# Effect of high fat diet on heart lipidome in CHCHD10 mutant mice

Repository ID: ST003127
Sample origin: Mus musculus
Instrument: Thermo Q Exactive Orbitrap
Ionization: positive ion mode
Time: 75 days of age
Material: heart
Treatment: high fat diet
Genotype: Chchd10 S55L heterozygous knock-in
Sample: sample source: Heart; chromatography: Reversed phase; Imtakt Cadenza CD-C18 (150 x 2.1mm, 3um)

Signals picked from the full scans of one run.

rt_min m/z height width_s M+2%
23.71 897.6973 7.7e5 10 -
23.71 1066.8258 7.2e5 8 -
23.71 900.7104 6.0e5 11 -
23.71 824.7672 4.1e5 18 -
23.71 597.4867 3.7e5 10 -
23.73 780.7062 5.0e6 12 -
23.73 925.7237 3.8e6 8 -
23.73 1004.8629 2.2e6 11 -
23.73 991.8503 1.5e6 13 -
23.73 977.7552 9.9e5 12 -
23.73 963.8172 9.6e5 10 -
23.73 967.7136 9.1e5 8 -
23.73 941.6989 8.6e5 11 -
23.73 854.7311 5.0e5 11 -
23.75 426.4659 1.6e6 7 -
23.75 1016.8620 1.0e6 10 -
23.75 962.8139 9.8e5 13 -
23.75 988.8328 9.4e5 7 -
23.75 1034.8486 6.0e5 11 -
23.75 769.5560 5.6e5 12 -
23.75 1002.8451 5.4e5 10 -
23.77 806.7219 5.7e6 12 -
23.77 792.5528 9.0e5 48 -
23.77 529.4391 3.8e5 5 -
23.77 958.7837 3.7e5 6 -
23.79 832.7374 5.4e6 12 -
23.79 371.3151 4.1e6 286 -
23.79 990.8469 1.8e6 11 -
23.79 1026.8377 6.3e5 8 -
23.79 663.9485 4.6e5 12 -
23.81 1018.8784 1.1e6 10 -
23.81 768.5522 1.0e6 44 -
23.81 969.7260 8.3e5 8 -
23.81 1034.8992 7.0e5 5 -
23.81 930.7536 4.3e5 8 -
23.81 660.9518 4.0e5 5 -
23.81 526.4306 3.4e5 6 -
23.83 1007.8810 3.9e6 18 -
23.83 943.7127 2.3e6 7 -
23.83 908.7689 2.3e6 8 -
23.83 964.8311 2.1e6 7 -
23.83 978.8453 1.5e6 12 -
23.83 706.6485 1.1e6 10 -
23.83 894.8069 6.6e5 8 -
23.83 1012.8637 4.2e5 6 -
23.83 979.7665 4.0e5 6 -
23.85 825.6915 2.1e6 7 -
23.85 1024.8288 1.5e6 13 -
23.85 955.7612 1.2e6 6 -
23.85 921.8264 8.8e5 6 -
23.85 852.7967 7.0e5 6 -
23.87 934.7836 1.9e6 11 -
23.87 832.8103 1.3e6 11 -
23.87 521.4560 9.7e5 10 -
23.89 851.7085 5.8e6 12 30
23.89 547.4711 2.3e6 8 -
23.89 549.4871 2.2e6 10 -
23.89 867.6811 1.2e6 5 -
23.91 904.8284 5.3e6 11 -
23.91 890.8160 4.8e6 11 -
23.91 919.7144 3.6e6 14 -
23.91 889.8044 2.1e6 7 -
23.91 878.8134 1.8e6 11 -
23.91 864.7998 1.7e6 7 -
23.93 881.7583 5.8e6 8 32
23.93 915.8175 3.4e6 13 -
23.93 573.4866 2.7e6 10 -
23.95 768.6640 3.4e6 8 -
23.95 939.8105 3.0e6 11 -
23.95 893.6984 2.9e6 13 -
23.95 826.6960 1.6e6 12 -
23.97 1036.8623 1.5e6 10 -
23.99 1006.8779 6.0e6 11 -
23.99 855.7427 4.4e6 11 -
23.99 953.7537 4.3e6 12 -
23.99 992.8630 3.7e6 11 -
23.99 910.7839 3.1e6 25 -
23.99 811.6022 1.7e6 8 -
23.99 1019.8805 1.4e6 6 -
23.99 1010.8516 9.0e5 17 -
24.03 786.6004 3.8e6 12 -
24.03 1032.8915 2.7e6 20 -
24.03 964.8273 1.3e6 8 -
24.03 902.7282 1.3e6 8 -
24.03 944.7154 1.0e6 5 -
24.03 391.2835 1.0e6 66 -
24.05 1034.9077 3.8e6 13 35
24.05 967.8485 1.9e6 11 -
24.05 815.7803 1.1e6 10 -
24.05 765.5754 7.8e5 11 -
24.05 628.5369 7.4e5 10 -
24.05 969.7285 7.1e5 5 -
24.07 782.7224 5.1e6 14 21
24.07 971.7428 1.1e6 6 -
24.07 1092.8933 1.0e6 6 -
24.07 409.3818 9.7e5 6 -
24.07 625.5186 8.0e5 10 -
24.09 994.8759 5.2e6 14 -
24.09 787.6032 2.1e6 14 -
24.09 792.5528 1.2e6 6 -
24.09 760.5826 1.0e6 16 -
24.09 768.5524 9.9e5 10 -
24.09 891.7390 8.2e5 7 -
24.11 955.7688 6.2e6 10 19
24.11 810.5985 2.8e6 8 -
24.11 788.6146 2.5e6 8 -
24.11 1020.8926 2.5e6 11 30
24.11 904.7739 2.4e6 7 -
24.11 945.7286 2.1e6 7 -
24.11 662.9472 7.3e5 8 -
24.13 936.7991 2.8e6 19 -
24.13 1004.8533 1.7e6 5 -
24.15 922.7326 3.0e6 16 -
24.15 965.8302 1.6e6 14 -
24.17 906.8461 4.8e6 13 -
24.17 885.8590 2.8e6 6 -
24.17 893.8353 2.2e6 8 -
24.19 549.4866 5.6e6 10 -
24.19 871.8447 1.2e6 10 -
24.21 875.7163 6.1e6 10 -
24.21 523.4719 5.0e6 7 -
24.23 941.8289 5.4e6 22 -
24.23 857.7586 5.4e6 11 -
24.23 551.5029 5.1e6 10 -
24.23 875.6733 3.0e6 11 -
24.25 895.7137 4.1e6 16 -
24.25 1012.8632 2.1e6 6 -
24.27 921.7274 4.6e6 17 -
24.27 901.8770 4.4e6 13 -
24.27 875.8589 3.8e6 13 -
24.27 892.8295 3.7e6 12 -
24.29 938.8133 4.1e6 13 -
24.29 933.8097 2.4e6 12 -
24.29 964.8315 2.1e6 10 -
24.29 552.5070 2.0e6 6 -
24.31 1003.8483 5.5e6 22 -
24.31 896.7167 2.5e6 13 -
24.31 788.6129 1.6e6 7 -
24.33 1010.9077 5.7e6 19 -
24.33 996.8921 4.3e6 18 -
24.33 929.7567 2.9e6 7 -
24.35 1009.8973 1.3e6 8 -
24.35 627.5337 1.3e6 13 -
24.35 870.7530 1.2e6 12 -
24.35 965.8337 1.1e6 6 -
24.35 808.7359 9.6e5 5 -
24.37 882.7894 2.8e6 6 -
24.37 968.8609 2.2e6 7 -
24.37 920.7697 1.5e6 8 -
24.37 959.8291 1.4e6 10 -
24.37 813.6565 1.4e6 14 -
24.37 1028.8605 1.3e6 10 -
24.37 956.7720 1.0e6 6 -
24.37 606.6533 9.8e5 7 -
24.39 1036.9233 2.9e6 10 42
24.39 856.7739 2.4e6 7 -
24.39 1022.9085 2.3e6 10 -
24.39 893.7553 1.9e6 6 -
24.39 994.8783 1.6e6 8 -
24.39 867.7392 1.5e6 5 -
24.39 600.5062 1.4e6 25 -
24.39 1029.8631 1.3e6 5 -
24.39 973.7585 1.1e6 7 -
24.39 948.7471 1.0e6 5 -
24.41 940.8305 3.9e6 14 -
24.41 966.8454 1.6e6 19 -
24.41 663.4523 1.2e6 10 -
24.41 372.3183 1.1e6 12 -
24.43 932.8075 3.2e6 13 -
24.43 880.7735 2.9e6 5 -
24.43 1006.8704 1.7e6 6 -
24.45 1030.8743 1.8e6 4 -
24.47 1004.8590 5.8e6 17 -
24.47 909.7748 3.8e6 16 -
24.47 961.8420 1.6e6 7 -
24.53 903.8927 4.6e6 7 -
24.53 898.7346 2.2e6 17 -
24.55 1012.9239 6.1e6 10 -
24.55 998.9065 4.8e6 13 -
24.55 1005.8640 4.1e6 14 -
24.55 885.7922 4.0e6 10 45
24.55 883.7605 3.3e6 17 -
24.55 903.6978 3.2e6 11 -
24.57 856.7415 4.2e6 13 -
24.57 602.5214 3.7e6 11 -
24.61 943.8456 5.5e6 22 -
24.61 908.8600 4.1e6 10 -
24.61 894.8442 3.4e6 8 -
24.61 829.7259 8.6e5 10 -
24.63 933.7871 5.0e6 22 -
24.63 923.7439 4.2e6 19 -
24.63 897.7287 3.9e6 18 -
24.63 827.7797 3.8e6 11 -
24.63 629.5489 1.8e6 16 -
24.63 961.8425 1.7e6 7 -
24.63 1031.8812 1.5e6 6 -
24.65 893.8295 4.1e6 11 -
24.65 788.6144 2.2e6 5 -
24.65 923.7870 2.1e6 12 -
24.65 957.7881 2.0e6 5 -
24.65 834.6001 1.8e6 8 -
24.65 976.8289 1.5e6 10 -
24.65 857.7480 1.4e6 5 -
24.65 580.5367 1.2e6 10 -
24.65 971.8800 1.2e6 16 -
24.67 1038.9398 2.1e6 11 -
24.67 893.7902 1.1e6 5 -
24.67 1030.8764 1.1e6 7 -
24.67 831.8028 9.6e5 11 -
24.67 949.7583 9.0e5 12 -
24.67 867.7764 7.4e5 12 -
24.67 1036.9243 6.9e5 8 -
24.69 942.8450 6.1e6 14 -
24.69 1024.9245 1.1e6 8 -
24.69 744.5517 6.3e5 7 -
24.69 661.9500 3.9e5 7 -
24.71 959.8015 3.8e6 11 -
24.71 832.7738 3.6e6 10 -
24.71 975.7741 8.2e5 8 -
24.71 889.7594 7.0e5 5 -
24.71 958.7900 5.3e5 8 -
24.73 895.7686 2.3e6 7 -
24.73 591.5333 1.2e6 6 -
24.73 870.7560 1.2e6 10 -
24.73 985.8181 1.2e6 8 -
24.73 915.7744 1.1e6 10 -
24.73 880.7469 8.0e5 7 -
24.75 1006.8774 4.0e6 13 -
24.75 921.7857 1.5e6 7 -
24.75 968.8601 1.5e6 16 -
24.75 869.7543 1.0e6 6 -
24.75 662.9476 7.8e5 8 -
24.75 853.7248 7.4e5 10 -
24.75 760.5831 7.3e5 5 -
24.75 821.7406 7.2e5 13 -
24.75 835.6030 6.7e5 8 -
24.75 565.5186 5.6e5 6 -
24.77 786.5995 3.8e6 8 -
24.77 589.5548 1.5e6 13 -
24.77 792.5515 1.3e6 5 -
24.77 1032.8911 1.2e6 19 -
24.77 892.7816 5.9e5 5 -
24.77 843.7397 4.6e5 5 -
24.79 865.7621 1.2e6 7 -
24.79 535.5080 8.1e5 6 -
24.79 871.7607 5.9e5 11 -
24.81 563.5392 3.0e6 12 -
24.81 561.5234 2.6e6 8 -
24.81 808.7732 2.4e6 8 -
24.81 587.5393 2.4e6 8 -
24.81 673.5896 2.0e6 5 -
24.81 843.7784 1.9e6 6 -
24.81 951.7738 1.7e6 11 -
24.81 537.5234 1.3e6 8 -
24.81 839.7469 7.7e5 4 -
24.81 994.8741 7.4e5 7 -
24.83 1000.9243 4.7e6 12 33
24.83 988.8678 2.0e6 16 -
24.83 969.8639 1.4e6 19 -
24.83 927.7644 1.4e6 14 -
24.85 631.5642 3.2e6 11 -
24.85 835.7556 4.6e5 20 -
24.87 962.8514 3.2e6 19 -
24.87 562.5270 1.4e6 12 -
24.87 674.5953 4.8e5 6 -
24.89 925.7593 4.0e6 16 -
24.89 935.8802 3.1e6 12 -
24.89 921.8659 3.1e6 16 -
24.89 879.7319 2.4e6 12 -
24.89 879.7445 2.1e6 20 -
24.89 844.7800 1.1e6 10 -
24.89 1042.9095 1.1e6 11 -
24.89 863.7883 5.9e5 11 -
24.91 879.9079 2.9e6 8 -
24.91 899.7436 2.6e6 12 -
24.91 551.5024 2.5e6 11 -
24.91 885.7726 2.3e6 13 -
24.93 936.8904 3.3e6 12 32
24.93 879.8906 1.3e6 10 -
24.93 860.7680 6.1e5 12 -
24.93 873.7286 5.3e5 10 -
24.95 372.3187 1.3e6 183 -
24.95 532.4102 8.8e5 20 -
24.97 834.6001 5.6e6 4 -
24.97 760.5823 3.7e6 4 -
24.97 758.5689 3.3e6 4 -
24.97 792.5515 3.1e6 6 -
24.97 768.5539 2.1e6 5 -
24.97 764.5737 1.3e6 168 -
24.97 948.8005 1.1e6 6 -
24.97 744.5515 1.0e6 4 -
24.97 1033.8969 9.0e5 6 -
24.97 552.5061 7.7e5 18 -
24.97 826.7744 6.6e5 13 -
24.99 1008.8908 4.1e6 16 -
24.99 970.8768 3.1e6 12 -
24.99 857.7556 2.9e6 12 24
24.99 391.2840 8.0e5 154 -
24.99 338.3414 6.4e5 123 -
24.99 942.7938 5.9e5 8 -
24.99 628.5364 5.7e5 6 -
24.99 821.7417 5.4e5 6 -
24.99 916.7816 5.1e5 5 -
24.99 849.8088 4.6e5 7 -
24.99 1027.9427 3.3e5 12 -
25.01 943.8058 1.7e6 11 -
25.01 987.8315 8.7e5 8 -
25.01 994.7621 6.5e5 10 -
25.01 575.5026 6.4e5 18 -
25.01 663.9468 4.9e5 6 -
25.01 874.8179 4.6e5 8 -
25.03 922.8273 5.9e5 8 -
25.03 822.7904 4.5e5 11 -
25.03 997.9377 2.8e5 6 -
25.05 971.8806 2.3e6 11 -
25.05 671.5723 1.4e6 7 -
25.05 891.7757 9.8e5 11 -
25.05 1014.8830 7.6e5 11 -
25.05 796.7362 4.8e5 14 -
25.05 639.5716 4.0e5 8 -
25.05 834.7539 3.9e5 16 -
25.05 313.2731 3.2e5 5 -
25.07 1009.8947 3.0e6 16 -
25.07 961.8187 1.9e6 11 -
25.07 917.7906 1.9e6 10 -
25.07 923.7932 1.5e6 17 -
25.07 895.8053 1.2e6 17 -
25.07 865.7604 8.9e5 8 -
25.07 880.7455 8.3e5 34 -
25.07 856.7430 7.2e5 10 -
25.07 1040.9557 7.2e5 12 -
25.07 839.7452 6.9e5 8 -
25.07 750.5565 4.9e5 11 -
25.07 997.8950 4.3e5 18 -
25.07 662.7157 4.0e5 6 -
25.07 415.2113 2.9e5 142 -
25.09 866.8145 4.8e6 8 15
25.09 881.7571 2.9e6 16 -
25.09 663.4536 1.4e6 145 -
25.09 808.7734 1.3e6 11 -
25.09 1034.9073 9.7e5 23 -
25.09 923.7433 6.0e5 8 -
25.09 831.8009 5.0e5 7 -
25.09 1060.9239 5.0e5 6 -
25.09 897.7280 4.4e5 13 -
25.09 526.4306 3.2e5 10 -
25.09 999.9114 3.1e5 6 -
25.11 834.5994 5.7e6 6 27
25.11 758.5684 3.2e6 6 -
25.11 760.5834 3.1e6 6 -
25.11 792.5524 3.0e6 6 28
25.11 768.5529 2.5e6 6 -
25.11 784.5830 2.1e6 8 -
25.11 812.6539 1.4e6 6 -
25.11 718.6483 6.9e5 7 -
25.11 853.7224 6.4e5 10 -
25.11 796.6303 5.5e5 5 -
25.11 870.7515 5.1e5 10 -
25.11 976.8306 4.8e5 6 -
25.11 752.5589 4.8e5 7 -
25.11 809.5878 4.7e5 7 -
25.11 871.7663 4.5e5 8 -
25.11 638.5706 4.2e5 11 -
25.11 617.5858 3.3e5 12 -
25.11 636.5552 2.9e5 13 -
25.13 845.7943 2.8e6 10 25
25.13 893.7913 2.4e6 10 -
25.13 782.5679 2.4e6 7 -
25.13 806.5676 2.3e6 6 -
25.13 946.9158 1.7e6 10 -
25.13 748.5256 1.5e6 6 -
25.13 871.8100 1.1e6 11 -
25.13 744.5526 1.0e6 6 -
25.13 776.5569 7.8e5 5 -
25.13 627.5335 6.6e5 6 -
25.13 795.6270 5.2e5 12 -
25.13 790.5354 5.2e5 6 -
25.13 766.5360 5.2e5 7 -
25.13 1026.9391 4.5e5 12 -
25.13 655.5652 3.7e5 13 -
25.13 634.5383 3.0e5 11 -
25.15 867.7761 5.5e6 10 23
25.15 591.5702 1.9e6 12 -
25.15 920.8982 1.2e6 8 -
25.15 973.9353 5.4e5 7 -
25.15 979.8047 4.6e5 10 -
25.15 994.8760 3.8e5 6 -
25.15 632.5683 3.3e5 10 -
25.17 990.8834 3.9e6 10 -
25.17 841.7604 3.7e6 8 18
25.17 819.7781 2.4e6 10 20
25.17 1028.9554 1.0e6 12 36
25.17 989.8472 6.8e5 11 -
25.17 972.9322 5.2e5 8 -
25.17 1068.9878 4.4e5 10 -
25.17 996.8393 3.2e5 7 -
25.19 537.5233 6.1e6 8 9
25.19 1016.9559 4.4e6 8 27
25.19 963.8320 3.2e6 11 -
25.19 1002.9405 3.2e6 10 -
